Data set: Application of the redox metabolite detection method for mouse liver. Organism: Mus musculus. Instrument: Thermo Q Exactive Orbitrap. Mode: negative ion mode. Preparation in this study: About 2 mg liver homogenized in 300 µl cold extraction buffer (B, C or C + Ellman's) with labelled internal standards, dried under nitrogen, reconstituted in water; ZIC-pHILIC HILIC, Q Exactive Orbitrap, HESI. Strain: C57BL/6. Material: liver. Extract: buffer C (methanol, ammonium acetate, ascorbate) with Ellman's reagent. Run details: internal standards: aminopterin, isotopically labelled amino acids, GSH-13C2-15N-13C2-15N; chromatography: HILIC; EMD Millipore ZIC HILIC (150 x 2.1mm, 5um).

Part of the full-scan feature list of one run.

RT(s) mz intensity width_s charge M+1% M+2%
594 426.955 2.7e4 35 - - -
595 78.959 2.3e5 10 - - -
595 446.034 8.8e4 13 1 24 -
595 248.984 7.8e4 9 - - -
595 354.073 6.3e4 8 - - -
595 232.981 6.1e4 15 - - -
595 676.076 3.9e4 9 - - -
595 131.083 3.6e4 16 - - -
595 248.946 3.5e4 9 - - -
595 212.963 3.1e4 11 - - -
595 372.971 3.0e4 15 - - -
595 390.548 3.0e4 11 - - -
595 157.051 2.8e4 25 - - -
595 239.202 2.8e4 13 - - -
595 171.016 2.7e4 6 - - -
595 402.987 2.5e4 8 - - -
596 347.039 2.6e5 13 1 9 -
596 381.044 1.9e5 11 - - -
596 365.003 1.6e5 10 1 10 -
596 226.964 7.8e4 10 - - -
596 401.026 6.5e4 9 - - -
596 304.115 4.6e4 12 - - -
596 210.986 4.3e4 12 - - -
596 537.016 4.0e4 9 - - -
596 208.962 2.7e4 8 - - -
596 698.057 2.4e4 9 - - -
598 230.015 4.7e4 14 - - -
598 386.984 4.4e4 8 - - -
598 566.980 2.7e5 6 1 19 9
598 277.995 2.9e4 7 - - -
598 275.980 2.6e4 10 - - -
598 93.001 2.6e4 33 - - -
599 391.033 2.0e5 19 1 13 -
599 791.946 8.7e4 7 - - -
599 385.016 6.6e4 14 - - -
599 323.015 4.8e4 11 - - -
599 214.970 3.7e4 13 - - -
599 423.008 3.2e4 11 - - -
599 558.999 2.6e4 8 - - -
599 93.018 2.4e4 11 - - -
601 408.048 4.8e4 18 - - -
601 369.021 3.1e4 10 - - -
601 466.003 2.8e4 15 - - -
602 426.938 3.4e5 4 1 16 -
602 409.043 1.7e5 18 1 17 -
602 229.987 8.6e4 4 - - -
602 362.994 7.8e4 4 - - -
602 211.002 5.8e4 17 - - -
602 390.037 5.6e4 20 - - -
602 218.031 5.1e4 45 - - -
602 145.062 4.8e4 28 - - -
602 495.042 4.7e4 11 - - -
602 341.026 4.3e4 12 - - -
602 305.052 3.8e4 27 - - -
602 179.056 3.6e4 13 - - -
602 185.118 3.5e4 50 - - -
602 303.975 3.0e4 6 - - -
602 309.174 2.7e4 6 - - -
602 242.221 2.6e4 27 - - -
602 262.988 2.5e4 12 - - -
604 245.971 1.2e5 21 - - -
604 155.071 3.8e4 24 - - -
604 346.977 3.2e4 13 - - -
604 211.134 2.5e4 26 - - -
605 448.005 5.1e4 15 - - -
606 401.058 2.1e5 18 - - -
606 280.023 5.2e4 12 - - -
606 170.028 4.0e4 231 - - -
606 103.040 3.8e4 22 - - -
606 111.020 3.7e4 69 - - -
606 131.024 2.8e4 18 - - -
606 86.025 2.8e4 28 - - -
606 185.965 2.6e4 28 - - -
607 383.047 2.7e5 18 - - -
607 515.056 1.2e5 12 - - -
607 419.068 6.5e4 19 - - -
607 533.066 3.5e4 12 - - -
607 537.038 3.0e4 10 - - -
608 302.534 3.5e5 12 2 22 -
608 162.958 1.7e5 500 - - -
608 93.035 1.6e5 518 - - -
608 345.011 9.6e4 13 - - -
608 628.059 8.9e4 12 1 17 -
608 177.092 8.8e4 295 - - -
608 259.977 7.8e4 6 - - -
608 213.002 7.3e4 28 - - -
608 428.027 7.0e4 17 1 18 -
608 239.060 5.6e4 65 - - -
608 357.105 4.9e4 15 - - -
608 203.068 4.4e4 13 - - -
608 169.087 4.3e4 42 - - -
608 557.082 4.2e4 14 - - -
608 181.992 3.6e4 38 - - -
608 107.050 3.4e4 17 - - -
608 247.049 2.4e4 8 - - -
609 385.063 3.2e5 23 1 18 -
609 426.938 2.5e5 5 - - -
609 570.998 2.1e5 4 - - -
609 359.043 1.1e5 4 - - -
609 374.042 7.8e4 5 - - -
